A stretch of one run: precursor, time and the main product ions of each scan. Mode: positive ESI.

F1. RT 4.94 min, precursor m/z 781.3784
```text
* 83.0497|68
* 89.0602|77
* 111.0443|157
* 127.0754|50
* 129.0547|55
* 137.0596|45
* 155.0701|1000
* 156.0735|92
* 173.0807|341
* 199.0963|38
* 217.1068|276
* 261.1329|58
* 389.1800|53
* 433.2064|52
```

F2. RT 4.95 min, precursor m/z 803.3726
```text
* 111.0453|7
* 155.0701|31
* 173.0830|10
* 200.2370|146
* 201.2438|7
* 217.1102|7
* 458.1593|7
* 803.3657|1000
```

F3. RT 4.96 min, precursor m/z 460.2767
```text
* 103.0757|1000
* 104.0791|56
* 109.0318|31
* 135.0472|61
* 147.0472|58
* 147.1014|365
* 148.1068|31
* 155.0701|51
* 159.1034|32
* 163.0625|39
* 181.0709|94
* 207.0866|206
* 208.0907|33
* 251.1125|64
```

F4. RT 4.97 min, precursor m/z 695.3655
```text
* 83.0496|63
* 111.0443|166
* 127.0754|43
* 155.0701|1000
* 156.0735|206
* 157.0750|36
* 173.0807|255
* 174.0841|50
* 217.1068|291
* 218.1102|68
* 261.1334|37
* 433.2073|35
* 649.3059|291
* 650.3096|98
```

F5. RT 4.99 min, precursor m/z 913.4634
```text
* 83.0496|67
* 89.0601|147
* 111.0442|183
* 127.0754|47
* 133.0858|65
* 137.0596|63
* 155.0701|1000
* 156.0734|84
* 173.0807|339
* 199.0963|50
* 217.1067|272
* 261.1328|96
* 389.1800|58
* 433.2062|63
```

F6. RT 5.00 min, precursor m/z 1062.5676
```text
* 83.0496|74
* 89.0601|184
* 111.0442|174
* 129.0546|56
* 133.0858|95
* 137.0596|86
* 155.0701|1000
* 156.0735|79
* 173.0807|355
* 199.0962|66
* 217.1067|244
* 261.1329|104
* 389.1799|52
* 433.2064|54
```

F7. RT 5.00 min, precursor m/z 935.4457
```text
* 155.0701|24
* 156.0745|8
* 173.0829|10
* 217.1094|5
* 251.0836|9
* 273.0691|10
* 361.1208|9
* 457.1452|9
* 935.4446|1000
```

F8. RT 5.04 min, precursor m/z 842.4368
```text
* 83.0496|68
* 89.0601|98
* 111.0443|170
* 127.0753|45
* 129.0546|50
* 137.0596|50
* 155.0701|1000
* 156.0736|83
* 173.0807|353
* 217.1068|270
* 261.1329|77
* 389.1803|51
* 433.2064|57
* 825.4114|55
```

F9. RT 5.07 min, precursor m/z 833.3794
```text
* 83.0496|101
* 101.0599|68
* 111.0442|446
* 129.0546|155
* 155.0701|1000
* 156.0735|96
* 173.0807|411
* 175.0746|44
* 199.0961|43
* 217.1067|318
* 229.1066|121
* 389.1799|63
* 433.2068|84
* 833.3770|305
```

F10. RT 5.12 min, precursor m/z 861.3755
```text
* 111.0442|233
* 149.0709|358
* 155.0701|1000
* 156.0735|85
* 173.0807|248
* 175.0866|87
* 193.0970|287
* 217.1068|308
* 219.0762|439
* 241.0966|83
* 259.1074|290
* 303.1334|74
* 365.1701|239
* 433.2064|96
```

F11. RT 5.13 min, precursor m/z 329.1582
```text
* 83.0497|82
* 111.0443|84
* 113.0599|359
* 127.0754|64
* 129.0546|32
* 129.0910|36
* 155.0701|1000
* 156.0737|90
* 251.0800|31
* 273.0634|30
* 285.1332|32
* 329.1590|133
```

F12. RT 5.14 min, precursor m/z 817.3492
```text
* 111.0442|188
* 149.0708|265
* 155.0701|1000
* 156.0735|98
* 173.0808|268
* 175.0865|132
* 193.0970|348
* 217.1068|289
* 219.0761|471
* 259.1074|187
* 261.1332|109
* 365.1700|164
* 389.1797|125
* 450.1641|209
```

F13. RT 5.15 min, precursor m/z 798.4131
```text
* 83.0497|51
* 111.0443|147
* 137.0614|49
* 155.0701|1000
* 156.0758|86
* 173.0807|304
* 217.1068|257
* 261.1328|133
* 389.1798|64
* 433.2067|149
* 477.2312|57
* 649.3044|66
* 693.3320|115
* 694.3350|47
```

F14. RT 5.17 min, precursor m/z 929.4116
```text
* 83.0496|65
* 111.0442|184
* 129.0546|51
* 155.0701|1000
* 156.0735|87
* 173.0807|300
* 217.1068|373
* 219.0761|433
* 220.0793|49
* 261.1328|83
* 281.1127|55
* 389.1800|58
* 433.2064|141
* 649.3054|45
```

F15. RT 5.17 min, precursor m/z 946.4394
```text
* 83.0496|60
* 111.0442|176
* 129.0546|46
* 155.0701|1000
* 156.0735|78
* 173.0807|301
* 217.1068|383
* 219.0761|459
* 220.0794|55
* 261.1328|81
* 281.1127|67
* 389.1798|57
* 433.2063|167
* 649.3053|63
```

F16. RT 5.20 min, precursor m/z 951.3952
```text
* 89.0604|6
* 149.0721|5
* 155.0722|38
* 156.0744|9
* 173.0833|12
* 217.1107|13
* 219.0792|14
* 777.3609|6
* 907.4189|15
* 908.4178|12
* 951.3931|1000
```

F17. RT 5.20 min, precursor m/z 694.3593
```text
* 83.0496|64
* 89.0602|44
* 111.0455|187
* 127.0754|46
* 129.0546|50
* 155.0701|1000
* 156.0735|147
* 173.0807|290
* 217.1068|267
* 218.1102|44
* 261.1328|64
* 649.3061|172
* 650.3083|52
* 694.3558|70
```

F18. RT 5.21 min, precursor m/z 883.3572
```text
* 83.0497|36
* 111.0443|106
* 127.0752|30
* 129.0546|29
* 155.0701|602
* 173.0807|213
* 217.1068|224
* 219.0762|225
* 261.1330|55
* 389.1805|71
* 433.2068|94
* 435.1760|29
* 605.2782|34
* 883.3568|1000
```

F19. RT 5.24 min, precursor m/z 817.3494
```text
* 111.0443|186
* 149.0708|282
* 155.0701|1000
* 156.0735|86
* 173.0807|271
* 175.0864|107
* 193.0970|379
* 217.1069|325
* 219.0762|525
* 259.1074|234
* 261.1329|138
* 321.1447|90
* 365.1702|137
* 389.1802|133
```

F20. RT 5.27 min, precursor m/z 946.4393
```text
* 111.0456|180
* 149.0710|76
* 155.0701|1000
* 156.0758|112
* 173.0808|307
* 215.1177|61
* 217.1068|378
* 219.0763|442
* 233.1281|62
* 259.1117|60
* 261.1335|89
* 281.1131|61
* 433.2061|194
* 649.3049|78
```

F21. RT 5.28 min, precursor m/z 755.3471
```text
* 89.0613|21
* 103.0761|24
* 111.0456|43
* 149.0731|30
* 155.0723|232
* 156.0758|20
* 173.0833|93
* 199.0992|17
* 217.1068|110
* 219.0806|23
* 261.1328|36
* 389.1877|16
* 433.2082|46
* 755.3451|1000
```

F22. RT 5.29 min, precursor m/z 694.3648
```text
* 83.0505|72
* 103.0757|74
* 111.0443|225
* 129.0546|104
* 155.0701|1000
* 156.0757|90
* 173.0807|433
* 217.1068|362
* 261.1326|60
* 389.1800|60
* 433.2068|57
* 633.3107|86
* 649.3055|173
* 677.3350|57
```

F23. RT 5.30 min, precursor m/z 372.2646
```text
* 111.0456|95
* 123.0805|1000
* 124.0838|178
* 149.0710|391
* 155.0702|185
* 173.0807|220
* 192.0795|85
* 193.0803|85
* 268.2634|270
* 269.2713|110
* 271.1438|530
* 272.1470|117
* 327.2061|185
* 328.2151|56
```

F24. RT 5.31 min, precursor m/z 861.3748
```text
* 107.0706|90
* 111.0456|245
* 149.0708|383
* 155.0701|1000
* 173.0807|301
* 193.0971|304
* 213.1033|87
* 217.1067|353
* 219.0762|453
* 259.1073|334
* 261.1337|101
* 323.1133|110
* 365.1704|280
* 433.2067|179
```

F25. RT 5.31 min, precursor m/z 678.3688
```text
* 83.0497|57
* 111.0443|250
* 129.0545|110
* 155.0701|1000
* 156.0735|76
* 173.0807|615
* 217.1068|371
* 227.1276|76
* 389.1808|101
* 433.2056|75
* 561.2545|62
* 633.3110|742
* 634.3138|165
* 678.3687|224
```

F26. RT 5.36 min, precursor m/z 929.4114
```text
* 83.0496|63
* 111.0443|207
* 155.0701|1000
* 156.0735|81
* 173.0807|280
* 217.1068|391
* 219.0761|475
* 220.0794|57
* 261.1329|85
* 281.1126|78
* 325.1388|61
* 389.1800|57
* 433.2063|177
* 649.3058|62
```

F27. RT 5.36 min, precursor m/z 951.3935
```text
* 155.0701|31
* 173.0824|8
* 217.1102|10
* 318.3050|12
* 485.6957|9
* 759.3563|8
* 907.4043|21
* 908.4241|11
* 951.3927|1000
```

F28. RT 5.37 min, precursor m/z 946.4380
```text
* 83.0496|58
* 111.0442|181
* 155.0700|1000
* 156.0734|85
* 173.0807|302
* 217.1068|401
* 219.0761|486
* 220.0793|61
* 261.1328|91
* 281.1126|81
* 325.1389|57
* 389.1799|56
* 433.2063|190
* 649.3057|68
```

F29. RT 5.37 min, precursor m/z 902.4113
```text
* 83.0496|68
* 111.0442|166
* 155.0701|1000
* 156.0734|87
* 173.0807|357
* 217.1067|371
* 219.0761|484
* 261.1327|111
* 281.1126|73
* 325.1386|62
* 389.1801|121
* 433.2060|131
* 435.1745|64
* 605.2796|61
```

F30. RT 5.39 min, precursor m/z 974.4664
```text
* 111.0442|164
* 155.0701|1000
* 156.0735|85
* 173.0807|306
* 217.1068|405
* 219.0761|465
* 220.0796|76
* 261.1329|101
* 281.1125|93
* 325.1392|57
* 389.1801|69
* 433.2061|220
* 435.1746|64
* 649.3061|98
```

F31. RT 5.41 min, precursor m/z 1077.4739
```text
* 111.0442|230
* 149.0708|290
* 155.0700|1000
* 156.0735|83
* 173.0807|281
* 175.0500|70
* 175.0866|85
* 193.0969|247
* 213.1018|102
* 217.1067|327
* 219.0760|347
* 259.1072|306
* 365.1699|147
* 433.2060|91
```

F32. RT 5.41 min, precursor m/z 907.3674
```text
* 89.0607|9
* 103.0764|10
* 111.0453|29
* 149.0724|13
* 155.0702|186
* 173.0836|32
* 217.1107|37
* 219.0783|23
* 476.2023|29
* 476.7036|17
* 810.4542|11
* 863.3870|16
* 864.3948|15
* 907.3661|1000
```

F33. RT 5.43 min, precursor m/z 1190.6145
```text
* 83.0496|71
* 89.0601|114
* 111.0442|176
* 127.0753|48
* 129.0545|51
* 133.0858|48
* 137.0595|65
* 155.0700|1000
* 156.0734|79
* 173.0806|318
* 199.0962|52
* 217.1067|219
* 261.1328|71
* 389.1798|47
```

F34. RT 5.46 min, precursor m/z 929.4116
```text
* 83.0496|62
* 111.0442|184
* 129.0546|52
* 155.0701|1000
* 156.0735|102
* 173.0807|282
* 217.1068|380
* 219.0762|454
* 261.1328|83
* 281.1128|66
* 325.1389|51
* 389.1802|60
* 433.2064|167
* 649.3061|53
```

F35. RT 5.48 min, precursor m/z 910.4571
```text
* 83.0496|69
* 111.0442|161
* 127.0754|44
* 129.0546|35
* 155.0701|1000
* 156.0735|111
* 173.0807|229
* 217.1068|214
* 218.1101|32
* 261.1328|41
* 389.1798|47
* 433.2061|57
* 865.4045|76
```

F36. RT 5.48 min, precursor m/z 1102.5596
```text
* 83.0496|71
* 89.0601|81
* 111.0442|173
* 127.0753|49
* 129.0546|48
* 137.0596|54
* 155.0700|1000
* 156.0734|74
* 173.0806|300
* 199.0962|48
* 217.1067|223
* 261.1328|66
* 389.1797|45
* 433.2060|50
```

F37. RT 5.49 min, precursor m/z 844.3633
```text
* 111.0454|7
* 149.0726|10
* 155.0723|37
* 173.0833|15
* 217.1079|9
* 219.0787|6
* 259.1109|6
* 601.2595|13
* 844.3642|1000
```

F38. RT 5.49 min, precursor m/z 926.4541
```text
* 83.0496|61
* 111.0442|156
* 127.0753|47
* 129.0546|43
* 155.0700|1000
* 156.0734|91
* 173.0806|233
* 199.0962|31
* 217.1067|213
* 261.1327|45
* 389.1799|43
* 433.2063|48
* 909.4305|49
* 910.4335|32
```

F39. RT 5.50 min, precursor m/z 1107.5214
```text
* 83.0500|10
* 85.9753|8
* 111.0450|14
* 155.0723|110
* 156.0754|15
* 173.0826|16
* 200.2372|77
* 242.2885|83
* 386.4231|9
* 691.7915|9
* 1107.5184|1000
```

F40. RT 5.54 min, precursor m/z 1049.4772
```text
* 83.0497|98
* 101.0611|42
* 111.0443|380
* 127.0769|44
* 129.0545|117
* 147.0652|35
* 155.0701|1000
* 156.0757|67
* 173.0807|314
* 175.0778|44
* 217.1067|290
* 229.1069|100
* 389.1805|57
* 433.2060|76
```

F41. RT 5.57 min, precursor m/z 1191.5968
```text
* 83.0496|68
* 111.0442|150
* 123.0805|226
* 127.0769|51
* 149.0710|106
* 155.0701|1000
* 156.0736|79
* 173.0807|232
* 217.1068|229
* 271.1436|137
* 327.2063|63
* 433.2068|61
* 865.4039|152
* 866.4074|75
```

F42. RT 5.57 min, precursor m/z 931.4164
```text
* 83.0500|12
* 89.0609|15
* 111.0443|61
* 123.0818|14
* 129.0556|14
* 155.0702|250
* 156.0758|42
* 173.0832|85
* 174.0860|14
* 217.1106|64
* 219.0763|47
* 261.1356|15
* 270.3195|26
* 931.4135|1000
```

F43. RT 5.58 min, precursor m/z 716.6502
```text
* 83.0505|89
* 89.0601|176
* 103.0757|359
* 111.0442|220
* 133.0877|96
* 149.0709|177
* 155.0701|1000
* 156.0759|124
* 173.0811|275
* 193.1004|103
* 217.1069|294
* 219.0799|104
* 270.3191|95
* 433.2141|86
```

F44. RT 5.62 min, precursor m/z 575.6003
```text
* 111.0443|71
* 155.0701|189
* 156.0735|36
* 173.0807|57
* 217.1068|50
* 270.3152|1000
* 271.3185|186
```

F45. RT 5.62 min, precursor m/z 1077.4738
```text
* 111.0442|212
* 149.0708|301
* 155.0701|1000
* 156.0735|80
* 173.0807|263
* 193.0970|257
* 213.1019|78
* 217.1068|299
* 219.0761|342
* 231.1125|81
* 259.1073|338
* 303.1334|73
* 365.1701|169
* 433.2063|85
```

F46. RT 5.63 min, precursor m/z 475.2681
```text
* 106.0655|39
* 108.0684|50
* 123.0822|367
* 123.0932|1000
* 124.0966|80
* 149.0708|132
* 155.0701|121
* 173.0805|37
* 193.0606|32
* 217.1069|31
* 271.1435|68
* 297.1294|97
* 397.2116|33
```

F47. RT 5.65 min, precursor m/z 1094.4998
```text
* 111.0442|217
* 149.0708|315
* 155.0701|1000
* 156.0757|76
* 173.0808|260
* 193.0970|249
* 213.1019|85
* 217.1068|330
* 219.0761|346
* 231.1128|76
* 259.1072|372
* 323.1132|87
* 365.1701|156
* 433.2068|104
```

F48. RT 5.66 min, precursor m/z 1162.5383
```text
* 83.0496|66
* 111.0442|185
* 127.0754|48
* 129.0547|52
* 155.0701|1000
* 156.0735|78
* 173.0807|253
* 217.1068|298
* 219.0762|362
* 220.0795|48
* 261.1331|61
* 389.1804|47
* 433.2063|118
* 649.3057|49
```

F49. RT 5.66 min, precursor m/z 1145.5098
```text
* 83.0496|68
* 111.0442|188
* 127.0754|43
* 129.0546|50
* 155.0701|1000
* 156.0735|81
* 173.0807|255
* 217.1068|261
* 219.0761|360
* 220.0793|44
* 261.1331|56
* 389.1801|51
* 433.2067|93
* 649.3072|39
```

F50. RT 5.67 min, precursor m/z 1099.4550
```text
* 83.0504|67
* 111.0443|190
* 129.0561|36
* 155.0702|1000
* 173.0807|329
* 217.1072|304
* 219.0765|348
* 261.1354|34
* 325.1445|33
* 389.1867|75
* 433.2069|106
* 1099.4552|972
```

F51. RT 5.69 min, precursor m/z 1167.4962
```text
* 103.0762|49
* 119.8390|43
* 155.0722|392
* 217.1088|69
* 219.0786|67
* 225.1603|42
* 253.8117|46
* 1155.8427|56
* 1167.4904|1000
```

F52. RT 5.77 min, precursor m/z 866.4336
```text
* 83.0496|74
* 101.0600|42
* 111.0442|224
* 127.0754|46
* 129.0546|85
* 155.0700|1000
* 156.0734|101
* 173.0807|404
* 174.0839|37
* 217.1067|256
* 389.1800|71
* 433.2063|46
* 849.4101|81
* 850.4130|46
```

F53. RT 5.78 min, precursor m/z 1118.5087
```text
* 83.0497|61
* 111.0443|174
* 129.0547|48
* 155.0702|1000
* 156.0735|82
* 173.0808|305
* 217.1069|343
* 219.0763|392
* 261.1331|76
* 270.3151|97
* 325.1389|54
* 389.1801|94
* 433.2066|99
* 435.1743|46
```

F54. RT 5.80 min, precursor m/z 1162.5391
```text
* 83.0497|65
* 111.0443|176
* 129.0546|48
* 155.0701|1000
* 156.0735|77
* 173.0808|262
* 217.1069|324
* 219.0762|398
* 220.0793|46
* 261.1330|71
* 281.1127|51
* 325.1388|48
* 433.2063|122
* 649.3057|51
```

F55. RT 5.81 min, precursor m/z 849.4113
```text
* 83.0496|82
* 101.0600|48
* 111.0442|264
* 127.0754|42
* 129.0546|78
* 155.0701|1000
* 156.0734|87
* 173.0807|447
* 174.0840|38
* 217.1068|271
* 227.1275|43
* 389.1801|100
* 433.2064|43
* 849.4105|41
```

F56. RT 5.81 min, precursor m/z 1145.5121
```text
* 83.0496|69
* 111.0442|188
* 127.0754|45
* 129.0546|47
* 155.0700|1000
* 156.0734|80
* 173.0807|256
* 217.1068|306
* 219.0761|378
* 261.1328|68
* 281.1125|43
* 325.1388|50
* 389.1800|47
* 433.2062|113
```

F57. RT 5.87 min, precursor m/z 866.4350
```text
* 83.0497|77
* 101.0601|51
* 111.0443|236
* 127.0754|45
* 129.0547|71
* 155.0701|1000
* 156.0735|106
* 173.0807|374
* 174.0842|35
* 217.1068|254
* 389.1801|69
* 433.2062|49
* 849.4097|81
* 850.4142|46
```

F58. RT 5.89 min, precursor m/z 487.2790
```text
* 123.0806|1000
* 124.0839|90
* 155.0701|77
* 175.0501|132
* 193.0607|476
* 194.0642|51
* 297.1230|86
* 315.1335|289
* 316.1360|65
* 411.2275|358
* 412.2304|121
```

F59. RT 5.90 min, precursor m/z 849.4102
```text
* 83.0496|81
* 101.0601|49
* 111.0443|251
* 127.0754|44
* 129.0547|92
* 155.0701|1000
* 156.0735|96
* 173.0807|437
* 174.0842|40
* 217.1068|281
* 227.1274|49
* 389.1801|97
* 433.2061|49
* 849.4139|43
```

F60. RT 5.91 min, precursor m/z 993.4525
```text
* 83.0497|77
* 111.0443|177
* 127.0754|51
* 129.0547|54
* 155.0701|1000
* 156.0735|81
* 173.0807|398
* 174.0840|34
* 199.0963|33
* 217.1068|257
* 345.1539|35
* 389.1801|94
* 433.2065|36
```

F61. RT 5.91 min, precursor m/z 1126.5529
```text
* 83.0497|75
* 111.0443|161
* 127.0754|49
* 129.0547|47
* 155.0702|1000
* 156.0735|107
* 173.0808|222
* 217.1069|183
* 261.1329|31
* 389.1801|34
* 433.2065|35
```

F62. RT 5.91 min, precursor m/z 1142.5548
```text
* 83.0497|83
* 111.0443|179
* 127.0754|47
* 129.0547|51
* 155.0702|1000
* 156.0736|77
* 173.0808|228
* 217.1069|192
* 261.1329|42
* 389.1800|40
* 433.2066|40
```

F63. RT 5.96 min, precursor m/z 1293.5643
```text
* 83.0497|74
* 111.0443|215
* 149.0709|258
* 155.0702|1000
* 156.0758|71
* 173.0809|244
* 193.0971|218
* 217.1069|280
* 219.0763|300
* 231.1126|78
* 241.1009|72
* 259.1075|310
* 365.1703|128
* 433.2061|81
```

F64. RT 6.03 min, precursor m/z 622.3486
```text
* 89.0601|77
* 103.0757|1000
* 111.0442|78
* 147.1014|280
* 155.0701|331
* 169.0346|78
* 173.0807|127
* 183.0502|94
* 195.0502|295
* 217.1068|133
* 221.0657|87
* 225.0426|97
* 237.0791|91
* 605.2801|70
```

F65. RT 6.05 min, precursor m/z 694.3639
```text
* 83.0497|64
* 89.0602|70
* 99.0444|357
* 101.0601|235
* 103.0757|185
* 111.0442|201
* 129.0911|444
* 155.0702|1000
* 156.0758|73
* 173.0807|239
* 217.1068|421
* 315.1440|60
* 345.1902|87
* 433.2064|109
```

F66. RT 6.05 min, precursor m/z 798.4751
```text
* 89.0602|576
* 103.0757|1000
* 123.0805|102
* 133.0859|457
* 147.1014|382
* 155.0701|269
* 173.0807|95
* 177.1120|141
* 217.1069|89
* 219.0762|206
* 397.2118|992
* 398.2148|289
* 429.2690|192
* 441.2383|76
```

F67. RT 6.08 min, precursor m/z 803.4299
```text
* 83.0497|89
* 89.0603|82
* 103.0757|166
* 111.0443|195
* 127.0755|57
* 129.0547|62
* 155.0702|1000
* 156.0736|99
* 173.0809|244
* 208.1016|138
* 217.1068|202
* 261.1328|65
* 316.1512|79
* 803.4297|272
```

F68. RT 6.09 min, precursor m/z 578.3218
```text
* 89.0601|49
* 103.0757|1000
* 104.0790|45
* 147.0471|48
* 147.1015|237
* 155.0702|107
* 169.0344|43
* 173.0808|45
* 183.0502|80
* 195.0502|151
* 221.0658|51
* 225.0427|53
* 237.0790|133
* 255.0895|63
```

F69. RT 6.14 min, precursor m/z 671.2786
```text
* 83.0496|28
* 103.0757|50
* 111.0443|67
* 129.0547|22
* 155.0701|254
* 173.0809|54
* 200.2371|148
* 201.2404|35
* 217.1069|46
* 219.0763|29
* 301.1620|23
* 319.1725|59
* 493.2153|67
* 671.2745|1000
```

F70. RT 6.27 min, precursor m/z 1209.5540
```text
* 83.0497|84
* 111.0443|189
* 127.0754|52
* 129.0547|54
* 155.0702|1000
* 156.0735|82
* 173.0807|328
* 199.0966|33
* 217.1069|217
* 389.1800|72
* 433.2066|33
```

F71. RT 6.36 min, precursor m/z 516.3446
```text
* 83.0860|192
* 103.0757|100
* 123.0805|793
* 124.0838|72
* 175.0500|104
* 193.0607|1000
* 194.0641|109
* 297.1228|66
* 315.1335|917
* 316.1367|210
* 371.1962|324
* 372.1992|93
* 453.2743|175
* 454.2773|70
```

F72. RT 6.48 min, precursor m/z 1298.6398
```text
* 83.0496|73
* 101.0600|42
* 111.0443|208
* 127.0754|43
* 129.0546|74
* 155.0701|1000
* 156.0735|74
* 173.0807|306
* 199.0963|31
* 217.1068|213
* 389.1801|49
* 433.2068|34
```

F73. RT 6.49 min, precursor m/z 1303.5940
```text
* 111.0454|60
* 155.0703|256
* 156.0751|56
* 173.0825|60
* 174.0864|37
* 177.1764|29
* 215.9791|29
* 217.1105|24
* 469.1366|26
* 627.5262|29
* 1303.5895|1000
```

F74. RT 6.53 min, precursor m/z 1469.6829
```text
* 83.0497|83
* 111.0443|181
* 127.0754|50
* 129.0547|50
* 155.0701|1000
* 156.0735|67
* 173.0807|234
* 199.0964|33
* 217.1068|192
* 389.1800|42
* 433.2063|37
```

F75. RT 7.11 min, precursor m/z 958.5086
```text
* 89.0602|86
* 103.0757|855
* 147.1015|173
* 155.0701|253
* 173.0806|63
* 217.1069|63
* 268.9779|65
* 283.0300|227
* 285.0091|269
* 286.0099|65
* 297.0457|1000
* 298.0461|259
* 299.0433|66
* 303.0193|63
```

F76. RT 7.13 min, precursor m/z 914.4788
```text
* 89.0601|89
* 103.0757|835
* 111.0442|107
* 147.1014|167
* 155.0701|395
* 173.0807|95
* 217.1067|92
* 268.9775|57
* 283.0299|200
* 285.0092|214
* 297.0456|1000
* 298.0462|259
* 299.0432|70
* 301.0402|60
```

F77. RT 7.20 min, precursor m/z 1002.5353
```text
* 89.0601|125
* 103.0757|978
* 111.0443|85
* 133.0857|74
* 147.0471|77
* 147.1015|189
* 155.0701|349
* 173.0808|88
* 217.1071|74
* 283.0300|242
* 285.0091|311
* 286.0097|97
* 297.0456|1000
* 298.0464|273
```

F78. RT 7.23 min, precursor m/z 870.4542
```text
* 89.0601|81
* 103.0757|792
* 133.0858|49
* 147.1014|151
* 155.0702|126
* 268.9779|52
* 283.0300|200
* 284.0303|54
* 285.0092|178
* 286.0099|55
* 297.0456|1000
* 298.0461|271
* 299.0429|91
* 301.0407|55
```

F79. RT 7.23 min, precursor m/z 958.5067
```text
* 89.0602|102
* 103.0757|889
* 147.0471|61
* 147.1015|175
* 155.0702|190
* 268.9781|62
* 283.0301|247
* 284.0302|61
* 285.0092|263
* 286.0098|55
* 297.0457|1000
* 298.0462|279
* 299.0437|76
* 301.0408|67
```

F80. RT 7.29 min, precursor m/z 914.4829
```text
* 89.0602|82
* 103.0757|769
* 147.1014|151
* 155.0701|101
* 268.9777|54
* 283.0300|195
* 284.0309|51
* 285.0092|210
* 286.0098|52
* 297.0456|1000
* 298.0462|266
* 299.0430|77
* 301.0405|56
* 303.0183|48
```

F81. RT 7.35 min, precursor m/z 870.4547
```text
* 89.0602|81
* 103.0757|794
* 111.0443|153
* 147.1015|161
* 155.0701|696
* 156.0738|60
* 173.0807|149
* 208.1018|73
* 217.1068|150
* 283.0301|188
* 285.0093|190
* 297.0457|1000
* 298.0463|285
* 299.0438|81
```

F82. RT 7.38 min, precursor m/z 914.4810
```text
* 89.0602|121
* 95.0164|56
* 103.0757|1000
* 104.0790|59
* 133.0858|75
* 147.0471|79
* 147.1015|201
* 155.0702|138
* 283.0297|189
* 285.0090|204
* 297.0457|950
* 298.0463|279
* 299.0434|87
* 301.0405|62
```

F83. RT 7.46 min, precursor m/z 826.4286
```text
* 89.0602|107
* 95.0163|51
* 103.0757|973
* 133.0857|56
* 147.0470|70
* 147.1014|192
* 155.0701|79
* 283.0301|179
* 285.0095|151
* 297.0456|1000
* 298.0463|285
* 299.0431|93
* 301.0408|62
* 341.0718|52
```

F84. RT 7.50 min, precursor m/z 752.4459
```text
* 89.0601|120
* 103.0756|1000
* 104.0789|47
* 115.0755|49
* 133.0859|65
* 147.0471|110
* 147.1014|276
* 191.0730|48
* 207.0865|57
* 221.0840|72
* 239.0946|314
* 240.0952|74
* 251.1126|47
* 752.4445|68
```

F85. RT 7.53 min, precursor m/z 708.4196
```text
* 89.0601|101
* 103.0757|1000
* 104.0790|56
* 115.0754|42
* 133.0859|57
* 147.0471|110
* 147.1014|255
* 191.0730|46
* 207.0865|54
* 221.0840|54
* 239.0946|276
* 240.0953|62
* 251.1125|48
* 708.4200|65
```

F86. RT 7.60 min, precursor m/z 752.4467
```text
* 87.0445|46
* 89.0602|138
* 103.0757|1000
* 104.0790|48
* 133.0859|75
* 147.0470|93
* 147.1014|279
* 221.0840|57
* 239.0946|260
* 240.0953|58
* 299.0612|174
* 300.0618|115
* 301.0592|72
* 752.4456|51
```

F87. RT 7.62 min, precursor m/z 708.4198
```text
* 89.0602|97
* 103.0757|1000
* 104.0789|56
* 115.0755|39
* 133.0859|51
* 147.0471|115
* 147.1014|232
* 191.0732|45
* 207.0865|53
* 221.0840|60
* 239.0946|285
* 240.0953|64
* 251.1124|46
* 708.4195|57
```

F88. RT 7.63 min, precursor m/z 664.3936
```text
* 89.0602|84
* 103.0757|1000
* 104.0790|55
* 133.0860|45
* 147.0471|135
* 147.1014|251
* 181.0710|46
* 191.0733|50
* 207.0865|64
* 221.0839|59
* 239.0946|279
* 240.0952|61
* 251.1125|62
* 664.3929|80
```

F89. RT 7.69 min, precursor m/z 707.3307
```text
* 87.0445|39
* 89.0602|167
* 91.0579|35
* 103.0757|740
* 133.0859|91
* 147.0470|57
* 147.1014|196
* 221.0839|55
* 239.0947|265
* 281.0503|69
* 283.0289|68
* 299.0613|1000
* 300.0619|293
* 301.0589|101
```

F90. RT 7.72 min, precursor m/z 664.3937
```text
* 89.0601|109
* 103.0757|1000
* 104.0789|56
* 133.0858|66
* 147.0471|121
* 147.1014|221
* 207.0865|55
* 221.0841|50
* 239.0946|272
* 240.0953|60
* 299.0612|191
* 300.0618|159
* 301.0588|107
* 664.3937|53
```

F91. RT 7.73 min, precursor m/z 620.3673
```text
* 89.0601|63
* 103.0756|1000
* 104.0789|55
* 115.0755|40
* 147.0470|115
* 147.1014|264
* 181.0708|62
* 191.0731|38
* 207.0864|99
* 221.0838|47
* 239.0946|236
* 240.0954|60
* 251.1124|87
* 620.3670|62
```

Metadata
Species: Homo sapiens
MS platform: Q Exactive
Study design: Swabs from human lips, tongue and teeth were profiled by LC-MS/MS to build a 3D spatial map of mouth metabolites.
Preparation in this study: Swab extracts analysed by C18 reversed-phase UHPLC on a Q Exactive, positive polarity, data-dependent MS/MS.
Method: C18 RP-UHPLC, Q Exactive, positive mode
Material: mouth swab
Dataset: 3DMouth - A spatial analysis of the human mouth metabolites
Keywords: Human, Swab, Mouth, Teeth
